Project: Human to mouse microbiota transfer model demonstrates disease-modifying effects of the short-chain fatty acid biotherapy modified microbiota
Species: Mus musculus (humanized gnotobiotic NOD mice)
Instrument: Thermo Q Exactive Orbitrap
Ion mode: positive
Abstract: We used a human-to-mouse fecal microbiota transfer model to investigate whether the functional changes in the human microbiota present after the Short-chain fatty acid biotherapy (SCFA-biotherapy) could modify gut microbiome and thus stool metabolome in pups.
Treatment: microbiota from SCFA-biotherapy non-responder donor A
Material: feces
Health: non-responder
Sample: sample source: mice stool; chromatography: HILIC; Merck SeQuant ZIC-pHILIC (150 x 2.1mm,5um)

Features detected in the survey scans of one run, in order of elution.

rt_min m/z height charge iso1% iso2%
7.69 350.208 2.0e6 - - -
7.69 257.150 1.8e6 - - -
7.69 395.182 1.7e6 - - -
7.69 329.115 1.6e6 - - -
7.69 366.131 1.6e6 - - -
7.69 452.157 1.6e6 - - -
7.69 367.187 1.6e6 - - -
7.69 431.217 1.6e6 - - -
7.69 358.260 1.3e6 - - -
7.70 252.123 5.4e6 - - -
7.70 210.113 5.3e6 - - -
7.70 327.154 4.4e6 - - -
7.70 310.091 3.8e6 - - -
7.70 549.294 3.4e6 1 58 -
7.70 304.188 2.9e6 - - -
7.70 435.224 2.6e6 - - -
7.70 350.174 2.4e6 - - -
7.70 372.165 2.3e6 - - -
7.70 300.193 1.9e6 - - -
7.72 174.113 3.9e6 - - -
7.72 246.171 3.2e6 - - -
7.72 118.086 3.0e6 - - -
7.72 238.156 2.0e6 - - -
7.72 377.191 1.5e6 - - -
7.72 238.072 1.5e6 - - -
7.72 232.155 1.3e6 - - -
7.73 248.092 3.9e6 - - -
7.73 222.077 3.0e6 - - -
7.73 335.161 2.6e6 - - -
7.73 223.170 2.4e6 - - -
7.73 276.108 2.0e6 - - -
7.73 352.188 1.6e6 - - -
7.73 271.060 1.5e6 - - -
7.75 235.170 4.7e6 - - -
7.75 284.126 4.1e6 - - -
7.75 193.123 3.6e6 - - -
7.75 341.171 3.3e6 - - -
7.75 186.113 3.1e6 - - -
7.75 269.129 2.7e6 - - -
7.75 248.103 2.5e6 - - -
7.75 415.128 2.5e6 - - -
7.75 309.181 2.5e6 - - -
7.75 263.103 2.3e6 - - -
7.75 142.098 2.3e6 - - -
7.75 395.098 2.2e6 - - -
7.75 301.104 2.1e6 - - -
7.75 344.170 1.7e6 - - -
7.75 195.066 1.5e6 - - -
7.75 453.236 1.3e6 - - -
7.75 190.050 1.2e6 - - -
7.76 408.311 5.9e6 1 34 -
7.76 269.066 4.1e6 - - -
7.76 226.119 3.9e6 - - -
7.76 283.108 3.5e6 - - -
7.76 367.151 3.4e6 - - -
7.76 271.191 2.8e6 - - -
7.76 373.274 2.5e6 - - -
7.76 327.192 1.9e6 - - -
7.76 217.071 1.9e6 - - -
7.76 299.173 1.8e6 - - -
7.76 319.203 1.6e6 - - -
7.76 98.060 1.5e6 - - -
7.78 238.119 6.0e6 - - -
7.78 308.173 5.7e6 - - -
7.78 216.124 4.5e6 - - -
7.78 285.144 4.5e6 - - -
7.78 231.134 4.4e6 - - -
7.78 230.139 3.3e6 - - -
7.78 200.129 2.2e6 - - -
7.78 162.077 1.4e6 - - -
7.78 228.069 1.4e6 - - -
7.78 301.140 1.3e6 - - -
7.79 311.160 6.1e6 - - -
7.79 152.071 5.6e6 - - -
7.79 298.128 4.4e6 - - -
7.79 255.087 3.3e6 - - -
7.79 385.214 3.0e6 - - -
7.79 262.094 2.5e6 - - -
7.79 290.103 2.1e6 - - -
7.79 346.149 1.7e6 - - -
7.79 331.151 1.5e6 - - -
7.79 264.109 1.5e6 - - -
7.79 406.171 1.2e6 - - -
7.81 235.119 4.2e6 - - -
7.81 369.178 1.7e6 - - -
7.81 282.146 1.3e6 - - -
7.82 251.103 5.6e6 - - -
7.82 300.143 4.7e6 - - -
7.82 178.087 2.9e6 - - -
7.82 140.082 1.8e6 - - -
7.82 365.139 1.6e6 - - -
7.82 412.161 1.6e6 - - -
7.82 306.153 1.4e6 - - -
7.82 278.113 1.3e6 - - -
7.84 260.092 4.2e6 - - -
7.84 226.072 3.1e6 - - -
7.84 278.102 3.0e6 - - -
7.84 248.150 2.9e6 - - -
7.84 239.103 2.6e6 - - -
7.85 252.087 5.9e6 - - -
7.85 266.103 5.9e6 - - -
7.85 345.115 2.2e6 - - -
7.85 316.190 2.1e6 - - -
7.85 368.148 1.5e6 - - -
7.87 234.088 4.7e6 - - -
7.87 362.124 4.0e6 - - -
7.87 322.128 3.1e6 - - -
7.87 322.213 2.2e6 - - -
7.87 405.166 1.7e6 - - -
7.87 340.198 1.5e6 - - -
7.87 547.146 1.4e6 - - -
7.87 195.077 1.4e6 - - -
7.87 453.197 1.2e6 - - -
7.88 276.123 3.1e6 - - -
7.88 198.088 2.7e6 - - -
7.88 432.150 2.0e6 - - -
7.88 421.208 1.6e6 - - -
7.88 268.082 1.2e6 - - -
7.90 324.158 2.3e6 - - -
7.90 210.088 2.2e6 - - -
7.90 267.098 1.6e6 - - -
7.91 351.168 6.2e6 - - -
7.91 213.087 1.7e6 - - -
7.93 269.162 4.2e6 - - -
7.93 245.103 2.5e6 - - -
7.93 324.108 2.2e6 - - -
7.93 455.117 2.1e6 - - -
7.93 227.093 1.7e6 - - -
7.93 349.160 1.4e6 - - -
7.94 190.087 3.8e6 1 23 -
7.94 333.158 2.4e6 - - -
7.94 280.140 2.3e6 - - -
7.94 173.093 1.6e6 - - -
7.94 235.061 1.6e6 - - -
7.94 180.102 1.4e6 - - -
7.94 357.214 1.3e6 - - -
7.94 205.098 1.3e6 - - -
7.96 130.087 1.8e6 - - -
7.97 399.188 2.4e6 - - -
7.97 285.096 1.3e6 - - -
7.97 329.171 1.2e6 - - -
7.97 245.122 1.2e6 - - -
7.99 233.103 2.9e6 - - -
7.99 128.071 2.7e6 - - -
7.99 286.108 1.7e6 - - -
8.00 194.118 4.8e6 - - -
8.00 293.064 3.8e6 - - -
8.00 556.156 1.7e6 - - -
8.00 223.061 1.5e6 - - -
8.00 201.124 1.5e6 - - -
8.00 408.214 1.5e6 - - -
8.00 261.145 1.4e6 - - -
8.02 328.138 4.7e6 - - -
8.02 224.059 4.5e6 - - -
8.02 290.172 2.8e6 - - -
8.02 335.136 2.8e6 - - -
8.02 306.156 2.4e6 - - -
8.02 300.107 1.8e6 - - -
8.02 234.077 1.7e6 - - -
8.02 115.050 1.5e6 - - -
8.02 518.260 1.2e6 - - -
8.03 189.088 4.1e6 - - -
8.03 397.113 4.0e6 - - -
8.03 265.119 3.4e6 - - -
8.03 301.086 1.8e6 - - -
8.03 349.140 1.5e6 - - -
8.03 289.117 1.3e6 - - -
8.03 299.161 1.2e6 - - -
8.03 639.325 1.2e6 - - -
8.03 362.181 1.2e6 - - -
8.05 237.087 5.1e6 - - -
8.05 268.104 4.1e6 - - -
8.05 318.098 3.4e6 - - -
8.05 318.155 2.7e6 - - -
8.05 315.155 2.3e6 - - -
8.05 291.134 2.1e6 - - -
8.06 190.144 4.6e6 - - -
8.06 246.087 1.9e6 - - -
8.08 616.407 4.3e6 1 32 -
8.08 353.170 2.8e6 - - -
8.08 414.140 2.4e6 - - -
8.08 213.107 1.8e6 - - -
8.08 543.388 1.2e6 - - -
8.09 214.072 2.2e6 - - -
8.09 240.144 1.4e6 - - -
8.09 421.162 1.2e6 - - -
8.11 164.107 5.4e6 - - -
8.12 269.149 5.7e6 - - -
8.12 418.162 4.1e6 - - -
8.12 228.135 2.7e6 - - -
8.12 128.050 2.1e6 - - -
8.12 168.102 1.8e6 - - -
8.12 192.085 1.8e6 - - -
8.12 293.113 1.6e6 - - -
8.12 280.129 1.4e6 - - -
8.12 169.077 1.3e6 - - -
8.12 300.158 1.3e6 - - -
8.12 394.198 1.3e6 - - -
8.12 384.129 1.2e6 - - -
8.14 415.220 1.9e6 - - -
